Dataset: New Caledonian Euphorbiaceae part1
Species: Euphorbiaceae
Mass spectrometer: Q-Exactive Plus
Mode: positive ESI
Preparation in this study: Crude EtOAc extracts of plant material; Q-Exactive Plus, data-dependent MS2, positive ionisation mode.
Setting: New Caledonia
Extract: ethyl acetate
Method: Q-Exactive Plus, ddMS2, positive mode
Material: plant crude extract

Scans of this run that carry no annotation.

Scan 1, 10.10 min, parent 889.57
476.2144 24
477.1833 27
503.2442 31
504.2476 48
516.2474 22
522.2651 24
531.2392 38
532.2424 66
533.2519 44
534.2583 50
535.2635 17
537.2127 18
549.2542 58
550.2567 99
551.2379 75
552.2348 17
559.2332 21
560.2370 41
561.2408 15
581.2007 59
582.2006 31
591.2600 20
592.2637 47
593.2710 45
594.2798 39
609.2703 50
610.2728 100
611.2748 43

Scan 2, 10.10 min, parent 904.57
69.0704 7
491.2070 10
492.2071 8
501.2276 6
503.2512 5
519.2422 11
520.2468 6
531.2413 8
537.2536 6
538.2607 5
547.2334 29
548.2370 16
549.2443 6
564.2317 11
565.2444 100
566.2480 55
567.2568 14
575.2296 10
576.2311 6
593.2369 9
594.2426 6
597.1878 6
607.2549 9
608.2599 6
624.2570 17
625.2640 54
626.2679 34
627.2737 7

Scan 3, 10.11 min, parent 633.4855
147.0413 10
204.1123 65
205.1167 4
367.1882 16
451.3561 4
633.4866 100

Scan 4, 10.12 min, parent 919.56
69.0704 18
473.2356 34
475.2119 20
503.2509 33
515.2410 18
519.2401 75
520.2437 18
531.1957 59
535.2358 28
537.2526 38
547.2329 30
548.2399 18
549.2542 28
553.2451 50
554.2520 67
559.1911 21
563.2270 47
581.2372 59
591.2199 54
607.2549 33
608.2599 30
613.2803 100
614.2825 25
623.2507 27
641.2745 55
673.3003 66
674.3060 18
691.3131 38

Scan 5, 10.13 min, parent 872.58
459.2180 10
460.2233 9
461.2310 5
492.2521 3
519.2390 4
520.2439 4
533.2554 90
534.2585 53
535.2618 7
592.2687 24
593.2758 100
594.2794 55
595.2828 7

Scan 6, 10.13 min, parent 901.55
69.0706 5
81.0705 5
489.1891 6
490.1977 4
491.2037 6
517.2231 4
519.2442 7
520.2089 6
521.2179 16
522.2219 5
531.2419 3
535.2374 6
545.2186 8
547.2369 7
563.2293 100
564.2329 25
565.2451 5
579.2288 7
580.2316 7
581.2340 4
591.2625 15
593.2398 5
595.2567 4
622.2417 11
623.2501 48
624.2548 12

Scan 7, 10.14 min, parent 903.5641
69.0707 8
491.2033 13
492.2067 10
501.2283 19
503.2485 10
519.2422 28
520.2474 8
531.2407 29
532.2440 8
537.2544 14
547.2352 79
548.2396 23
551.2292 8
557.2206 11
559.2341 7
563.2305 14
564.2336 26
565.2459 100
566.2495 23
575.2288 30
576.2345 11
591.2621 21
592.2668 14
593.2416 14
607.2557 25
624.2568 23
625.2663 49
626.2709 15

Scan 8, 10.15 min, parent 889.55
69.0705 5
476.2124 4
477.1853 9
478.1917 7
503.2438 8
504.2486 12
516.2474 5
522.2636 6
531.2391 9
532.2419 18
533.2518 12
534.2590 12
537.2120 6
549.2529 8
550.2566 17
551.2281 100
552.2318 22
559.2341 5
560.2360 9
581.1998 7
591.2590 5
592.2645 11
593.2711 11
594.2802 12
609.2700 8
610.2512 24
611.2495 67
612.2523 16

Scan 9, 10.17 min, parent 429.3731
57.0706 16
69.0705 5
71.0861 12
81.0704 5
83.0859 4
85.1017 8
95.0859 7
109.1015 5
149.0960 9
163.1118 11
164.0832 12
165.0910 100
166.0945 5
175.1121 5
177.0912 11
187.1119 3
191.1066 11
205.1226 15
219.1381 6
311.2939 6

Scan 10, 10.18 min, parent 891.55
477.1920 6
478.1960 11
479.2032 7
551.2292 56
552.2324 100
553.2350 30
610.2427 8
611.2487 44
612.2530 69
613.2563 24

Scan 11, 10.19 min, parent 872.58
459.2176 11
460.2242 9
461.2310 6
492.2501 4
519.2392 5
520.2444 4
533.2552 92
534.2584 55
535.2615 7
592.2686 27
593.2756 100
594.2794 60
595.2834 8

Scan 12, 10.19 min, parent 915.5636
69.0705 10
83.0862 6
497.3080 8
500.2225 11
517.2236 10
530.2313 9
531.2403 19
533.2598 6
545.2177 8
547.2340 38
548.2368 9
549.2517 18
552.2360 8
559.2348 21
560.2407 13
574.2214 20
575.2290 100
576.2324 27
577.2451 46
578.2483 12
587.2295 48
588.2331 12
591.2603 13
605.2385 9
619.2573 6
637.2663 11
659.3625 17
825.5311 7

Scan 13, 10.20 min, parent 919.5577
69.0706 20
475.2109 18
503.2501 45
504.2560 18
515.2402 20
517.2173 21
519.2440 32
531.2434 68
534.2228 19
535.2315 24
536.2463 31
537.2523 100
538.2584 52
547.2335 36
548.2417 29
549.2536 20
553.2443 26
554.2516 32
559.2379 31
561.2145 17
562.2201 24
563.2233 42
565.2476 18
581.2398 26
591.2615 38
607.2587 45
608.2607 44
623.2474 17

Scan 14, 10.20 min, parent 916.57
69.0706 11
500.2218 11
501.2331 7
530.2317 11
531.2406 22
532.2458 9
545.2185 8
547.2351 38
548.2393 21
549.2512 16
550.2545 9
552.2360 7
559.2368 15
560.2410 16
561.2177 11
574.2219 19
575.2297 100
576.2335 56
577.2444 45
578.2491 25
587.2302 41
588.2327 25
591.2601 9
592.2652 9
605.2398 9
637.2678 9
659.3615 10
826.5396 7

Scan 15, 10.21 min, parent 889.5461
69.0698 3
477.1854 8
478.1916 5
537.2047 3
549.2387 4
550.2556 5
551.2261 100
552.2296 22
567.2631 3
610.2469 21
611.2491 69
612.2517 15

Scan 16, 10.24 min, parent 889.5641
477.1868 5
477.2271 8
478.2339 5
503.2453 4
504.2469 5
507.2406 5
516.2484 3
531.2388 4
532.2415 7
533.2499 3
537.2545 5
538.2605 3
549.2509 7
550.2566 12
551.2345 83
552.2414 20
560.2372 5
567.2604 7
592.2643 4
593.2725 5
609.2723 4
610.2764 34
611.2790 100
612.2833 21

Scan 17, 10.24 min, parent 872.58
459.2168 10
460.2218 11
461.2287 6
492.2515 4
519.2379 5
520.2428 4
532.2482 3
533.2548 93
534.2578 50
535.2621 7
592.2678 29
593.2751 100
594.2789 56
595.2810 8

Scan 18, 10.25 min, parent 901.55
69.0704 6
489.1867 5
491.2003 4
499.2127 7
500.2138 3
503.2023 4
517.2242 8
518.2301 4
519.2429 4
529.2225 9
535.2337 8
545.2183 9
546.2216 6
547.2313 4
562.2193 4
563.2290 100
564.2321 27
591.2628 3
593.2382 4
595.2567 5
605.2387 6
622.2408 10
623.2495 27
624.2516 7

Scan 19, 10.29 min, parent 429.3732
57.0706 18
63.9115 10
69.0704 6
71.0861 14
81.0703 7
83.0859 3
85.1017 8
95.0858 7
109.1012 5
149.0961 9
163.1116 14
164.0835 10
165.0909 100
166.0943 5
175.1118 5
177.0909 14
187.1118 4
191.1065 12
205.1222 14
219.1376 5
311.2946 9

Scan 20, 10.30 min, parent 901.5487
69.0695 3
489.1904 6
490.1945 3
491.2024 4
499.2126 4
517.2235 5
519.2404 5
529.2230 6
545.2168 3
563.2283 100
564.2316 27
579.2623 3
595.2546 3
605.2383 5
622.2412 9
623.2488 24
624.2523 6

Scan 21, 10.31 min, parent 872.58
63.9098 4
459.2167 13
460.2226 11
461.2308 6
492.2499 3
517.2197 3
519.2368 4
520.2420 5
533.2544 100
534.2574 59
535.2608 7
592.2675 29
593.2745 99
594.2783 57
595.2806 8

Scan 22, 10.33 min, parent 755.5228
57.0706 25
85.0653 11
147.0440 34
165.0910 7
199.0752 8
227.1067 17
311.1642 100
312.1683 18
373.1440 8
549.4293 3
577.4617 32
578.4646 11

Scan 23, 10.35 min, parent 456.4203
57.0705 3
60.0450 12
69.0704 3
70.0656 6
71.0860 4
81.0702 20
83.0859 2
85.1014 3
93.0701 5
95.0858 6
97.1013 3
105.0701 2
107.0857 4
109.1015 3
111.1168 2
119.0855 2
121.1009 3
123.1168 2
133.1013 2
135.1166 3
147.1165 3
149.1326 2
161.1323 3
175.1481 2
201.1634 2
397.3831 2
438.4087 3
456.4196 100

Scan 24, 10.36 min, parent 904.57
501.2277 25
503.2501 26
504.2511 17
515.2460 23
519.2391 53
520.2440 30
531.2393 84
532.2424 45
533.2153 19
537.2526 22
547.2331 100
548.2364 62
549.2476 23
559.2343 26
560.2374 17
564.2333 18
565.2437 54
566.2482 38
575.2250 39
576.2279 24
591.2586 23
592.2640 16
593.2374 15
607.2534 48
608.2574 32
609.2667 18
625.2635 30
626.2630 16

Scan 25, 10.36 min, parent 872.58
459.2165 12
460.2226 11
461.2310 6
492.2494 5
519.2379 4
520.2412 4
532.2455 3
533.2543 100
534.2576 56
535.2609 7
592.2676 28
593.2743 81
594.2779 42
595.2807 5

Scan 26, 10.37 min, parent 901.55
69.0704 9
489.1857 9
499.2119 22
500.2180 6
501.2334 6
503.2060 7
517.2237 18
518.2299 9
519.2413 14
527.2061 12
529.2230 31
530.2287 8
534.2237 6
535.2330 11
545.2169 16
546.2214 6
547.2349 9
563.2282 100
564.2324 24
577.2427 7
593.2376 10
594.2455 6
595.2540 15
605.2387 60
606.2425 15
622.2404 12
623.2484 48
624.2519 12

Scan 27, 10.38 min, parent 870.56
459.2176 15
460.2243 5
492.2522 4
519.2386 7
531.2394 4
532.2459 4
533.2548 100
592.2679 35
593.2758 65

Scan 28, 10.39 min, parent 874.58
69.0703 3
459.2176 6
460.2206 16
461.2263 16
462.2332 9
463.2381 3
492.2461 4
493.2555 4
517.2210 5
518.2261 7
519.2346 3
520.2401 6
521.2446 6
533.2545 34
534.2576 100
535.2607 95
536.2637 23
567.2900 3
592.2678 8
593.2720 38
594.2770 84
595.2812 75
596.2844 18

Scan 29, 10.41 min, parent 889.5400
69.0705 5
477.1826 13
478.1980 6
479.1965 4
504.2536 4
531.2371 5
532.2428 11
533.2513 4
534.2645 5
535.2382 4
537.2196 5
538.2094 4
549.2194 6
550.2580 12
551.2241 100
552.2264 24
560.2352 5
578.2177 4
581.2010 14
582.1983 7
591.2581 4
592.2582 4
593.2735 7
594.2801 5
609.2526 6
610.2610 28
611.2505 63
612.2527 15

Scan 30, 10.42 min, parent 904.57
459.2166 41
460.2239 58
461.2316 32
501.2298 25
503.2511 29
515.2479 24
519.2394 77
520.2452 49
521.2473 24
531.2391 100
532.2443 59
533.2581 56
537.2528 37
547.2305 66
548.2355 38
549.2526 40
559.2357 26
565.2449 68
566.2484 36
575.2217 38
591.2603 36
592.2667 55
593.2748 41
607.2559 36
609.2688 25
625.2650 45
626.2675 27
827.5457 26

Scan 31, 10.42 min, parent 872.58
459.2179 13
460.2235 11
461.2311 6
492.2514 4
519.2388 5
520.2429 4
532.2461 4
533.2552 100
534.2581 54
535.2616 7
592.2685 28
593.2752 72
594.2789 36
595.2834 5

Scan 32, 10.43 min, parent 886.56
69.0705 10
475.2104 32
476.2151 14
477.2267 15
501.2324 9
503.2390 16
519.2432 16
520.2506 8
521.2495 10
531.2402 35
533.2597 22
534.2181 8
535.2338 32
536.2382 10
547.2339 64
548.2386 47
549.2501 100
550.2533 18
559.2346 13
575.2297 10
576.2324 7
579.2628 11
591.2615 18
592.2698 11
593.2750 14
607.2544 25
608.2623 64
609.2692 38

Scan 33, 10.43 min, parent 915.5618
69.0705 11
459.2159 9
475.2115 13
476.2182 10
497.3098 7
503.2511 9
531.2399 49
532.2435 18
533.2588 11
535.2320 12
547.2324 10
548.2407 14
549.2500 100
550.2532 21
559.2340 10
560.2386 6
575.2282 20
577.2448 80
578.2479 18
587.2283 15
591.2604 38
592.2651 15
608.2634 22
609.2702 56
610.2731 14
637.2660 29
638.2693 7
659.3616 15

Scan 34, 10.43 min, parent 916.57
69.0705 15
475.2097 14
476.2177 15
503.2515 13
531.2398 45
532.2438 29
533.2568 16
535.2328 12
547.2333 15
548.2389 17
549.2506 100
550.2534 56
559.2343 13
560.2395 11
575.2277 31
576.2325 18
577.2452 82
578.2486 51
587.2300 19
591.2613 33
592.2661 26
593.2725 11
608.2639 22
609.2707 63
610.2748 31
637.2665 30
638.2698 15
659.3623 13

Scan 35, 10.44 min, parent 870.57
459.2178 15
460.2245 6
461.2330 3
492.2520 4
519.2390 7
531.2397 4
532.2465 4
533.2550 100
592.2682 34
593.2759 60

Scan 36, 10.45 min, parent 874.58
69.0707 3
459.2190 6
460.2229 15
461.2276 16
462.2341 9
463.2388 3
493.2558 5
519.2377 3
520.2419 6
521.2468 6
533.2562 35
534.2594 100
535.2626 97
536.2658 22
592.2682 6
593.2744 38
594.2789 81
595.2833 72
596.2861 17

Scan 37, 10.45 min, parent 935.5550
81.0707 9
420.2324 16
433.2395 8
447.2182 8
448.2705 12
452.2212 12
461.2355 19
465.2295 37
476.2565 9
477.2732 12
491.2015 10
492.2090 13
493.2140 19
503.2466 100
504.2516 51
507.2820 11
519.2390 9
521.2510 8
534.2296 29
535.2778 30
537.2460 12
551.2379 25
552.2412 9
565.2472 20
579.2625 46
580.2677 17
591.2604 12
607.2545 8

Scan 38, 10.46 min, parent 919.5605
420.2324 19
475.2119 49
476.2094 20
477.2637 42
491.2464 100
492.2523 25
503.2484 50
504.2557 25
505.2682 19
506.2698 21
518.2312 46
519.2861 53
521.2211 21
531.2415 27
535.2377 47
536.2360 18
547.2341 32
548.2408 23
549.2517 68
550.2580 17
563.2689 66
564.2729 19
579.2635 16
581.2416 18
607.2565 44
608.2639 68
609.2712 25
651.2844 17

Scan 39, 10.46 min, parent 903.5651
267.1487 16
459.2188 58
460.2253 62
461.2330 15
492.2491 26
503.2521 22
505.2245 22
519.2418 83
520.2502 32
531.2408 84
532.2500 26
533.2584 84
537.2536 36
547.2343 54
548.2332 18
549.2509 15
564.2338 20
565.2447 61
566.2473 18
575.2283 19
581.2379 20
582.2451 15
591.2624 89
592.2673 100
593.2640 38
597.2705 27
607.2554 30
625.2668 57

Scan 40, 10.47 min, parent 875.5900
69.0706 3
459.2214 3
460.2230 11
461.2270 15
462.2303 12
463.2367 6
493.2549 4
494.2594 3
521.2460 6
522.2491 5
533.2559 17
534.2588 61
535.2620 100
536.2650 67
537.2686 14
593.2731 16
594.2775 54
595.2814 81
596.2855 52
597.2897 10

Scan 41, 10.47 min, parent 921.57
475.2113 45
476.2155 65
477.2184 27
477.2667 33
478.2673 43
491.2465 83
492.2494 100
493.2548 38
503.2527 26
504.2523 50
505.2600 38
506.2695 35
518.2309 34
519.2202 41
520.2770 61
532.2445 31
535.2520 39
536.2654 50
548.2390 32
549.2498 62
550.2542 73
563.2711 41
564.2708 83
565.2737 34
607.2598 23
608.2606 65
609.2662 66
610.2728 30

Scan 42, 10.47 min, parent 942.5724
405.1376 13
459.2183 81
460.2257 45
475.2130 29
492.2569 24
505.2200 17
519.2421 85
520.2483 34
523.3211 16
531.2408 90
532.2466 33
533.2580 83
535.2345 39
547.2343 34
549.2523 25
560.2375 15
575.2292 14
579.2222 36
591.2626 54
592.2689 100
593.2700 28
607.2567 19
608.2626 51
609.2663 14
659.3652 32
660.3712 18
685.3772 29
686.3778 16

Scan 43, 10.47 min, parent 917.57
69.0706 19
476.2130 18
503.2469 44
531.2407 37
532.2437 49
533.2529 29
537.2488 20
547.2347 26
548.2393 30
549.2502 76
550.2547 100
551.2596 36
559.2372 27
560.2391 20
575.2263 32
576.2327 42
577.2441 82
578.2488 87
579.2535 36
588.2343 30
591.2607 20
592.2657 48
593.2709 29
609.2705 43
610.2747 52
611.2804 19
637.2670 19
638.2708 30

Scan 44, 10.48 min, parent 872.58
459.2185 13
460.2230 12
461.2310 6
492.2529 4
519.2385 5
520.2430 4
532.2468 3
533.2560 100
534.2592 54
535.2621 6
592.2695 29
593.2762 70
594.2800 37
595.2836 4

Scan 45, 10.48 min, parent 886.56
459.2204 5
475.2117 22
476.2163 10
477.2290 8
503.2441 5
519.2448 10
520.2497 6
521.2504 5
531.2416 13
533.2604 17
534.2218 5
535.2336 23
536.2383 7
547.2348 40
548.2393 29
549.2508 100
550.2549 12
565.2441 7
575.2265 6
576.2352 5
577.2486 5
579.2460 6
591.2615 11
592.2712 6
593.2791 12
607.2556 19
608.2634 51
609.2708 49

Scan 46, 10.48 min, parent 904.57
459.2189 60
460.2245 54
461.2311 29
492.2498 23
503.2479 28
515.2457 25
519.2415 61
520.2469 55
531.2408 83
532.2454 58
533.2585 100
534.2635 47
537.2551 31
538.2613 20
547.2293 32
548.2352 21
559.2374 24
565.2458 45
566.2484 24
591.2623 52
592.2678 90
593.2692 66
594.2486 21
597.2764 24
625.2680 32
626.2695 25
825.5315 21
827.5464 25

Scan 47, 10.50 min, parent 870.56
459.2182 15
460.2248 7
461.2335 3
492.2526 4
519.2393 8
531.2404 4
532.2468 4
533.2556 100
592.2688 35
593.2766 60

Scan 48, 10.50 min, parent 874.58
459.2183 7
460.2220 17
461.2265 18
462.2332 10
463.2372 4
492.2515 3
493.2545 5
494.2602 3
520.2418 5
521.2461 7
533.2553 35
534.2586 100
535.2618 99
536.2646 22
592.2686 6
593.2736 40
594.2781 83
595.2822 70
596.2849 20

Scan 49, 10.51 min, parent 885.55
69.0707 8
83.0862 5
225.1391 5
459.2220 5
475.2079 18
476.2176 5
477.2283 8
487.2130 6
501.2334 9
503.2440 7
505.2222 4
519.2446 15
520.2529 5
529.2231 6
531.2425 9
533.2635 16
534.2337 6
535.2327 18
546.2275 15
547.2348 100
548.2395 32
549.2510 44
575.2299 11
579.2361 9
593.2368 6
606.2537 7
607.2540 36
608.2632 39

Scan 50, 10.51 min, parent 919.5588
475.2117 50
476.2111 21
477.2629 33
491.2458 78
492.2556 19
503.2484 31
504.2443 18
506.2747 14
518.2314 34
519.2704 37
521.2196 22
531.2412 28
535.2358 61
536.2326 19
547.2341 45
548.2410 28
549.2499 85
550.2551 24
563.2699 48
564.2729 14
565.2453 16
575.2292 15
579.2626 24
581.2376 31
607.2548 66
608.2623 100
609.2669 23
623.2466 15

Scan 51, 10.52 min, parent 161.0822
54.0346 5
67.0297 4
68.0501 16
69.0454 4
79.0297 25
80.0247 4
80.0374 19
93.0452 27
95.0607 6
96.0448 7
105.0702 7
107.0607 4
111.0554 3
119.0607 8
119.0858 5
120.0560 73
121.0640 62
133.0636 4
134.0716 21
135.0666 4
138.0663 6
161.0823 100
